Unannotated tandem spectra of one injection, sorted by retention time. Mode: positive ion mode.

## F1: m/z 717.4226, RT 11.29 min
Product m/z,relative abundance [%]
132.098,12
151.110,22
226.955,15
312.940,14
314.994,13
363.161,12
387.236,13
491.163,13
497.107,14
497.275,100
498.279,14
499.278,13
563.224,14
573.475,21
575.496,15
680.372,12
715.475,13
717.420,33

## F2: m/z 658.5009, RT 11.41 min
Product m/z,relative abundance [%]
148.940,5
160.035,5
225.074,5
226.950,11
247.012,5
264.117,5
269.031,5
302.061,6
350.694,6
393.111,6
489.320,5
544.358,11
545.363,8
546.380,16
549.343,7
554.883,5
656.483,84
658.503,100

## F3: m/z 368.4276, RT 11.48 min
Product m/z,relative abundance [%]
96.104,7
107.972,7
134.017,5
146.061,6
157.027,6
162.053,8
184.176,6
184.197,7
184.893,5
185.181,6
248.974,5
254.062,7
275.838,7
324.329,5
325.333,14
329.238,5
361.300,7
368.429,100

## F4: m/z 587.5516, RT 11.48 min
Product m/z,relative abundance [%]
86.106,10
106.969,12
148.035,9
152.976,12
158.966,9
181.970,12
186.883,9
199.122,10
216.926,26
218.924,10
226.949,10
229.156,9
283.196,9
296.219,9
386.114,9
417.216,10
519.266,10
587.554,100

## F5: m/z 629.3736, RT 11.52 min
Product m/z,relative abundance [%]
87.046,9
101.061,8
158.966,21
226.950,7
230.984,7
243.939,10
310.951,9
326.939,7
358.202,7
375.148,7
408.919,8
443.237,7
501.297,7
546.431,7
596.857,8
614.612,8
625.915,7
629.374,100

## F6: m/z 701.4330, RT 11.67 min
Product m/z,relative abundance [%]
90.982,18
115.078,13
175.033,12
190.051,14
221.150,18
226.949,30
227.951,13
362.926,13
394.095,12
397.209,13
523.928,12
662.985,13
676.458,12
682.147,13
698.448,32
698.961,21
699.447,14
701.431,100

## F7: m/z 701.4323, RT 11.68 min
Product m/z,relative abundance [%]
82.948,7
90.976,6
99.087,6
145.106,7
225.263,6
226.948,13
327.203,6
329.237,6
347.987,5
513.275,6
514.812,6
602.081,6
625.404,6
698.459,12
698.507,6
698.949,6
699.444,13
701.430,100

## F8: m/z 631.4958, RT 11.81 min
Product m/z,relative abundance [%]
200.869,13
283.111,11
362.184,11
364.206,10
371.917,11
418.252,19
474.311,83
475.310,34
476.331,10
492.166,11
530.373,100
531.378,32
532.369,14
586.440,51
587.442,28
588.441,12
629.097,22
629.423,21

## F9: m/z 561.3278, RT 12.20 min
Product m/z,relative abundance [%]
120.009,15
151.076,12
176.068,15
206.896,13
220.953,12
249.159,13
249.184,15
256.910,12
272.967,11
315.138,11
399.231,13
501.411,12
515.326,18
553.703,13
558.161,15
559.385,33
559.517,33
561.325,100

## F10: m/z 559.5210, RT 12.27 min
Product m/z,relative abundance [%]
87.052,25
90.978,36
124.098,18
125.021,18
136.008,20
175.044,22
176.071,35
188.027,17
199.128,18
216.925,22
218.923,27
226.951,27
258.091,25
298.019,28
305.067,19
490.979,17
557.720,17
559.518,100

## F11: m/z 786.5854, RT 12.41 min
Product m/z,relative abundance [%]
99.079,17
120.988,15
134.037,13
216.837,12
223.061,12
226.954,20
242.291,12
254.896,12
260.946,13
312.042,19
312.246,14
316.925,14
326.276,12
420.881,13
448.060,12
511.359,13
676.488,17
786.591,100

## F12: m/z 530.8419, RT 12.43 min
Product m/z,relative abundance [%]
90.978,19
95.083,12
120.842,13
130.160,15
135.001,13
158.967,46
161.030,12
200.961,12
226.951,100
227.954,15
228.999,15
249.206,14
256.902,12
259.967,16
328.924,12
337.842,11
460.329,12
489.397,12

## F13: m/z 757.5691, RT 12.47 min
Product m/z,relative abundance [%]
149.045,20
176.066,18
216.925,18
221.086,23
239.062,18
239.095,24
295.110,20
299.062,22
355.071,22
359.028,18
379.815,16
415.035,19
417.044,22
488.901,20
515.372,16
554.961,16
645.445,18
757.572,100

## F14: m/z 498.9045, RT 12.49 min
Product m/z,relative abundance [%]
90.978,11
135.115,13
140.963,18
158.854,11
158.965,53
161.017,12
163.005,11
175.031,11
176.076,13
177.067,11
226.954,100
228.982,12
243.022,12
268.056,14
362.928,12
438.948,13
445.964,11
496.347,11

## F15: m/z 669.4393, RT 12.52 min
Product m/z,relative abundance [%]
83.918,14
87.048,15
90.977,19
158.966,14
162.055,13
165.161,13
200.116,12
220.182,11
226.953,36
252.876,13
311.324,12
378.836,12
394.882,11
465.283,13
583.018,14
612.946,12
667.417,17
669.441,100

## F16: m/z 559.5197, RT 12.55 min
Product m/z,relative abundance [%]
82.950,10
100.988,12
146.917,11
149.024,9
158.965,9
183.066,10
218.925,10
219.209,11
226.957,14
286.810,11
294.937,10
345.219,10
357.193,11
398.044,10
448.958,10
515.320,24
557.437,11
559.518,100

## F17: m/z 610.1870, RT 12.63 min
Product m/z,relative abundance [%]
147.068,23
221.082,43
239.096,25
266.997,17
281.053,21
285.012,32
285.043,17
286.013,21
299.063,42
300.063,26
344.979,17
355.074,100
356.073,42
357.074,25
400.990,15
415.044,18
418.998,25
419.996,14

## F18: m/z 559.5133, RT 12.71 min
Product m/z,relative abundance [%]
90.977,20
122.110,15
132.987,20
136.090,16
154.975,15
158.963,44
162.050,20
175.036,15
176.069,25
190.047,15
199.121,19
200.948,17
216.918,15
221.137,22
466.837,20
515.316,23
557.498,17
559.513,100

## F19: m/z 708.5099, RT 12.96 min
Product m/z,relative abundance [%]
311.006,12
333.187,10
417.054,10
440.196,16
462.269,10
495.264,40
495.352,11
496.265,25
551.327,61
552.323,28
607.388,91
608.388,46
609.397,15
663.453,100
664.455,40
665.458,12
706.475,9
708.501,9

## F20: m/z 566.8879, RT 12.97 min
Product m/z,relative abundance [%]
86.096,15
90.976,32
118.997,14
134.018,13
136.007,15
148.029,14
156.004,14
158.963,30
177.042,15
200.951,14
226.949,100
227.963,16
282.278,18
294.952,13
298.043,13
299.304,15
380.433,17
527.421,13

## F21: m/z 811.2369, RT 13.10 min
Product m/z,relative abundance [%]
96.051,10
134.977,9
144.060,11
146.037,9
148.060,10
149.064,15
152.090,9
218.881,10
647.358,9
650.361,10
650.787,10
663.346,9
685.308,100
685.414,9
685.511,10
686.322,26
687.313,12
741.847,9

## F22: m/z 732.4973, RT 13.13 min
Product m/z,relative abundance [%]
137.131,8
178.114,8
184.955,8
226.949,17
243.942,9
353.267,8
362.922,7
495.260,11
551.327,12
615.967,8
686.438,22
687.440,100
687.505,11
688.444,87
688.526,7
688.560,13
689.445,19
690.478,7

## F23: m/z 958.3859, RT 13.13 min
Product m/z,relative abundance [%]
155.173,8
157.123,9
158.967,13
184.890,9
226.952,100
227.954,9
252.873,16
270.981,9
273.185,9
294.941,19
297.151,9
352.890,10
393.884,10
430.918,10
548.854,9
685.429,22
686.436,12
687.430,13

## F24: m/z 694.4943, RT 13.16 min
Product m/z,relative abundance [%]
218.914,17
226.952,54
362.190,21
495.269,56
496.267,30
497.261,14
549.494,14
550.491,17
551.329,71
552.332,35
607.392,100
607.454,15
608.390,29
609.408,14
663.452,82
664.458,23
691.456,26
692.458,14

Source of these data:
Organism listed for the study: Homo sapiens
Instrument: maXis
Preparation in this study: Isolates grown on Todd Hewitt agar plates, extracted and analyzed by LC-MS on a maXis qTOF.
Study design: Clinical bacterial isolates from cystic fibrosis patients were grown on Todd Hewitt agar and profiled by LC-MS. Runs include isolates of several species plus blanks and mixed controls.
Material: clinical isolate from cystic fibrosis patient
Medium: Todd Hewitt agar
Project: CF Strains Todd Hewitt Agar
Repository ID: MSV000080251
